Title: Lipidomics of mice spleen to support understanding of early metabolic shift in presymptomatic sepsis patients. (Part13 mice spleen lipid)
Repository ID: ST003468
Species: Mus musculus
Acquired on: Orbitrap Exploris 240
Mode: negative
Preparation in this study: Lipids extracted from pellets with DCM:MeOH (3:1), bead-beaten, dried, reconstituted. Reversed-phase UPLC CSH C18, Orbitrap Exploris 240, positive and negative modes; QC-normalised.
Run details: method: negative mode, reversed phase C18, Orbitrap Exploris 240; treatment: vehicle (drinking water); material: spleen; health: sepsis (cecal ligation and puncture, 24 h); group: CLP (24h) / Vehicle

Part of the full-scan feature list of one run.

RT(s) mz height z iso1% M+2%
410 956.150 2.0e5 1 84 72
411 805.104 3.0e5 - - -
411 261.892 2.3e5 - - -
411 929.132 1.9e5 1 85 -
411 898.152 1.4e5 - - -
411 967.104 1.1e5 - - -
412 770.512 6.3e5 1 50 23
412 1007.148 5.3e5 1 96 86
412 932.135 1.5e5 - - -
412 1011.127 2.4e5 1 55 25
412 1038.078 1.9e5 1 81 79
412 313.968 1.2e5 - - -
413 1028.050 2.9e5 1 76 95
413 219.892 1.2e5 - - -
413 958.075 1.2e5 1 55 -
413 1020.019 1.1e5 1 68 54
414 818.516 1.9e5 1 50 14
414 880.486 1.2e5 1 51 -
416 207.837 4.9e5 - - -
416 205.840 4.4e5 - - -
416 209.834 1.6e5 - - -
416 303.939 1.2e5 - - -
416 221.889 1.2e5 - - -
418 810.528 3.5e5 1 48 17
419 788.522 1.1e5 1 49 -
420 850.623 1.2e5 1 59 -
420 263.889 1.6e5 - - -
421 492.109 2.1e5 - - -
421 877.124 1.5e5 - - -
421 967.174 1.1e5 1 83 78
422 856.510 6.1e5 1 47 -
422 221.842 5.6e5 - - -
422 918.481 4.3e5 1 52 15
422 986.468 2.5e5 1 53 18
422 924.498 2.0e5 1 50 16
422 944.563 1.1e5 1 57 20
422 1054.455 1.0e5 1 56 -
422 892.488 1.0e5 1 58 59
423 734.497 2.6e5 1 58 -
423 257.819 2.5e5 - - -
423 979.450 1.5e5 1 54 26
423 1048.439 1.3e5 1 46 33
423 878.125 1.2e5 1 84 -
424 255.822 2.7e5 - - -
424 494.106 2.1e5 1 25 48
425 836.581 3.6e5 1 52 15
425 773.580 1.6e5 1 47 -
425 223.839 1.2e5 - - -
425 902.591 3.1e5 1 71 15
429 844.531 4.9e5 1 42 14
429 888.059 3.3e5 1 60 55
429 710.193 2.0e5 1 49 92
429 886.060 2.0e5 1 73 -
429 912.518 1.5e5 1 45 -
429 920.168 1.1e5 1 66 104
430 720.222 4.1e5 1 55 62
430 701.297 3.6e5 1 55 27
430 906.502 2.9e5 1 45 12
430 859.198 2.2e5 1 75 76
430 946.071 1.5e5 1 73 -
430 974.488 1.5e5 1 54 -
431 916.147 4.8e5 1 73 51
431 730.251 2.2e5 1 52 28
431 948.070 1.7e5 1 65 51
431 766.515 1.6e5 1 52 -
431 815.232 1.4e5 1 71 51
431 937.177 1.1e5 - - -
431 938.177 1.1e5 1 60 -
431 723.222 1.0e5 1 51 -
432 736.492 2.4e5 1 43 -
432 956.101 2.0e5 1 62 74
432 864.162 1.6e5 1 79 43
432 931.146 1.3e5 1 71 65
433 863.161 1.8e5 - - -
433 585.329 6.3e5 1 48 20
433 1083.494 4.6e5 1 64 -
433 861.551 2.2e5 - - -
433 1151.480 1.5e5 1 60 -
433 1167.445 1.5e5 1 57 36
433 1030.466 1.4e5 - - -
433 1052.451 1.1e5 1 105 -
433 999.528 1.1e5 1 82 -
434 893.155 5.0e5 1 82 73
434 817.158 4.3e5 1 73 66
434 983.518 2.6e5 1 53 -
434 1001.519 2.6e5 1 61 21
434 727.108 2.0e5 1 74 61
434 1005.495 1.7e5 1 74 -
434 1037.496 1.1e5 1 83 -
434 1089.511 1.0e5 - - -
435 1021.523 4.1e5 1 58 21
435 943.507 2.5e5 1 49 39
435 803.104 2.0e5 1 61 59
435 969.511 1.7e5 1 93 59
435 984.465 1.3e5 - - -
435 1099.460 1.1e5 1 86 -
435 231.932 2.6e5 1 14 -
435 985.471 1.7e5 - - -
435 421.226 1.4e5 - - -
435 1085.481 1.2e5 - - -
